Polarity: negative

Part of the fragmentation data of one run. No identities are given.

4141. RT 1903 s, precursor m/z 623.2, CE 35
315.0 100
300.0 18
316.0 14
271.0 5
255.1 3
272.0 3
301.0 2
357.0 1

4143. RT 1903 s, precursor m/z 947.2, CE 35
741.1 100
742.1 30
723.1 14
755.1 7
724.1 4
756.1 3
738.0 1

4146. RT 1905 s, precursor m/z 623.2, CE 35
315.0 100
300.0 19
316.0 16
271.0 5
255.1 3
301.0 3
272.1 2
357.0 1

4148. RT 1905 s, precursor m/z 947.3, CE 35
741.1 100
742.1 31
723.1 16
755.1 8
724.0 4
756.1 2
737.1 1
738.0 1
593.1 1
590.9 1

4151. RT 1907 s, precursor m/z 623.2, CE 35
315.0 100
300.0 22
316.0 14
270.9 6
255.0 4
301.1 3
271.9 2
287.0 1
357.0 1

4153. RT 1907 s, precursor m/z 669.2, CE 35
623.0 100
547.3 47
622.4 37
447.0 35
621.2 29
504.9 28
262.1 23
645.2 20
646.0 17
465.2 16
270.9 15
609.3 14
564.9 12
548.6 11

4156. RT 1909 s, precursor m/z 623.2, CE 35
315.0 100
300.1 21
316.0 17
271.1 5
255.0 3
301.1 3
272.1 2
357.1 1
243.0 1

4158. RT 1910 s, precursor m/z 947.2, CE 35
741.1 100
742.2 27
723.1 14
755.1 8
724.1 6
756.1 2
738.0 1

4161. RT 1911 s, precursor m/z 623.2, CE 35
315.0 100
300.0 21
316.0 13
270.9 6
301.0 4
255.0 3
272.0 2
577.0 1
357.1 1
314.0 1
299.4 1
287.0 1

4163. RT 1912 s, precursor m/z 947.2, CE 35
741.1 100
742.1 29
723.1 15
755.1 6
724.2 5
756.1 2
737.1 1
738.2 1

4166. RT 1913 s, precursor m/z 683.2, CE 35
639.0 100
477.0 88
387.1 81
357.1 64
519.0 37
417.0 28
640.0 20
562.9 18
621.1 16
478.1 14
549.0 12
638.4 12
388.1 11
459.1 10

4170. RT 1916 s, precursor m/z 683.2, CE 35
639.0 100
477.0 85
387.1 74
357.0 64
417.1 34
519.0 34
563.0 18
640.1 17
621.1 14
388.1 14
549.0 12
478.1 12
507.0 10
597.0 8

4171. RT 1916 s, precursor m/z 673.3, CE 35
325.0 100
511.1 37
648.7 27
325.9 13
592.9 10
625.8 7
654.8 7
649.7 6
512.1 6
627.0 5
593.8 4
347.2 3
515.2 2
595.2 2

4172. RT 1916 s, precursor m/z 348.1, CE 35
207.0 100
304.0 99
290.8 29
305.0 7
208.1 4
278.9 3
321.0 1

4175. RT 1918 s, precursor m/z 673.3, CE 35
325.0 100
511.0 42
648.7 23
326.0 19
512.2 9
593.0 9
626.9 8
594.2 8
655.0 7
625.8 6
649.8 6
553.1 3
628.9 3
595.1 3

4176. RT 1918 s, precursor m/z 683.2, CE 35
639.0 100
477.0 82
387.1 69
357.1 60
519.0 35
417.1 35
640.1 16
478.1 15
563.0 13
388.1 12
507.0 11
621.2 10
549.1 10
459.0 9

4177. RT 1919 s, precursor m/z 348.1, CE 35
304.0 100
206.9 96
290.9 31
305.1 9
208.1 6
278.9 3
320.9 2
314.2 2
280.9 1

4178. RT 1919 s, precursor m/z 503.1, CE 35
459.0 100
456.7 10
293.0 7
460.2 3
323.1 3
457.9 2
209.1 1
179.0 1

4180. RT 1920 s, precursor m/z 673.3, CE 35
325.0 100
511.0 33
648.6 20
593.1 15
326.0 13
655.0 7
649.7 6
512.1 6
365.2 5
521.8 4
626.9 4
625.1 3
594.0 3
553.2 3

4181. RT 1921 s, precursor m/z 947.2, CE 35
741.1 100
742.1 30
723.1 15
755.2 7
724.1 4
756.3 1

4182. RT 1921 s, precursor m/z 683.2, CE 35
639.0 100
477.0 77
387.0 73
357.2 62
519.0 43
417.1 27
640.0 26
478.1 19
563.0 18
597.2 12
459.1 12
621.2 11
388.1 11
358.1 11

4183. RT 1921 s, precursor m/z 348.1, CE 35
304.0 100
207.0 99
290.9 25
305.0 6
208.1 3
278.8 2
280.9 1

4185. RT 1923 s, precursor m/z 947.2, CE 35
741.0 100
742.1 32
723.1 15
755.1 6
724.1 4
756.1 2

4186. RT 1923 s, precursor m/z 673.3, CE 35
325.0 100
511.1 38
593.1 23
649.2 19
655.0 16
594.1 13
325.9 12
648.5 11
627.0 10
625.3 9
626.1 8
653.1 7
629.1 7
650.2 6

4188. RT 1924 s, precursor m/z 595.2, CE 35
271.0 100
285.0 45
272.1 14
286.0 10
549.1 5
551.2 3
284.1 3
313.0 3
525.8 2
550.1 1
177.0 1
327.1 1
295.2 1
577.3 1

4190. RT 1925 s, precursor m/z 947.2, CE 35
741.1 100
742.1 29
723.1 14
755.1 7
724.1 4
756.3 2
737.2 1

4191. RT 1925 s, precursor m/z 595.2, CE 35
271.0 100
285.0 37
272.0 12
286.0 6
549.1 5
551.2 3
550.2 2
526.8 2
517.2 2
283.8 2
287.0 1
313.1 1
176.9 1
295.0 1

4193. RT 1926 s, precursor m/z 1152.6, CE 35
1104.3 100
1106.2 95
1105.3 63

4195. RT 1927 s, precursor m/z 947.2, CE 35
741.1 100
742.1 30
723.1 15
755.1 7
724.1 5
756.1 2

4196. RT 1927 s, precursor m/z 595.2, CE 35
271.0 100
285.0 31
272.0 12
286.0 5
549.1 4
551.2 3
550.2 3
313.1 2
526.8 1
257.1 1
177.0 1
577.1 1
524.9 1

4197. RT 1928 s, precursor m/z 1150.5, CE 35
1104.2 100

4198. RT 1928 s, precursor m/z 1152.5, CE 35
1104.3 100
1106.3 77
1105.3 54

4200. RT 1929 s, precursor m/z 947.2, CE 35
741.1 100
742.2 32
723.0 15
755.1 7
724.1 5
756.2 2

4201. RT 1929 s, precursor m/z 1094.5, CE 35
1048.3 100
1046.2 1

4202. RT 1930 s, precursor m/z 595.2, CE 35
271.0 100
285.0 25
272.1 12
285.9 5
549.2 4
284.3 3
551.1 2
550.2 2
577.0 2
295.1 1
313.2 1
257.1 1
578.1 1

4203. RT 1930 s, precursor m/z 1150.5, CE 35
1104.2 100

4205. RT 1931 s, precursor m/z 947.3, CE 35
741.1 100
742.2 31
723.0 16
755.1 6
724.1 5
756.1 2

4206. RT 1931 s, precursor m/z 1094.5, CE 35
1048.3 100

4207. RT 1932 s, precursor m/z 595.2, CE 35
271.0 100
285.0 29
272.0 15
549.2 7
286.1 5
550.3 4
551.3 2
313.0 2
524.6 1
517.0 1
283.8 1
177.0 1
257.1 1
577.2 1

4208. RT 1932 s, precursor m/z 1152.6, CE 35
1106.3 100
1104.3 91
1105.4 66

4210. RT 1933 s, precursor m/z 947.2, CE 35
741.1 100
742.1 31
723.1 15
755.0 7
724.1 4
756.1 2
737.1 1

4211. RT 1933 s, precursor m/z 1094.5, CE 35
1048.2 100

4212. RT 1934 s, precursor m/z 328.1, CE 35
310.1 100
311.0 19
234.1 2
135.1 1

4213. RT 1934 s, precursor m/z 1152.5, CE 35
1106.4 100
1104.3 43
1105.5 37

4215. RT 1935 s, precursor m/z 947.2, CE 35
741.1 100
742.0 30
723.1 16
755.1 6
724.1 4
756.1 2

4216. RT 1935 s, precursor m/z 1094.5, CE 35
1048.3 100
1046.2 1

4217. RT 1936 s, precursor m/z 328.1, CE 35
310.0 100
311.0 18
234.1 2
134.9 1

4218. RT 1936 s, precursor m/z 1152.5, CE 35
1106.3 100
1105.5 27
1104.3 23
1103.7 2

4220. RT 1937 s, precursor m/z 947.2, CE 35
741.0 100
742.1 28
723.1 14
755.1 7
724.2 5
756.2 3

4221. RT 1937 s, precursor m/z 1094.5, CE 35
1048.3 100
1046.4 2

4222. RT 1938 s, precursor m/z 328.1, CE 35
310.1 100
311.0 18
234.1 2
135.1 1

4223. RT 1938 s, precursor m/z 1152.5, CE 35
1106.3 100
1105.6 22
1104.3 17

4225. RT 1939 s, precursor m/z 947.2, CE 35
741.1 100
742.2 30
723.1 15
755.1 5
724.1 4
756.2 2
737.0 1

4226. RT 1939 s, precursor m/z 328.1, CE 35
310.0 100
311.0 20
234.0 2
134.9 2

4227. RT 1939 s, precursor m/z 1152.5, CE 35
1106.2 100
1104.3 11

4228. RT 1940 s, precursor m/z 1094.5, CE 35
1048.3 100
1046.1 1
933.4 1

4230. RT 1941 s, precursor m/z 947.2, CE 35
741.1 100
742.1 32
723.0 14
755.2 7
724.0 5
756.2 2

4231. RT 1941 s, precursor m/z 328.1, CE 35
310.0 100
311.0 22
234.1 2
134.9 1

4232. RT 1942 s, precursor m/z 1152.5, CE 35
1106.3 100
1105.6 14
1104.2 7

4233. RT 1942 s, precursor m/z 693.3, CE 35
675.1 100
661.2 77
633.1 61
676.2 34
643.1 29
662.1 25
536.1 19
634.1 17
663.1 16
644.2 14
659.2 10
615.1 9
657.2 8
673.1 6
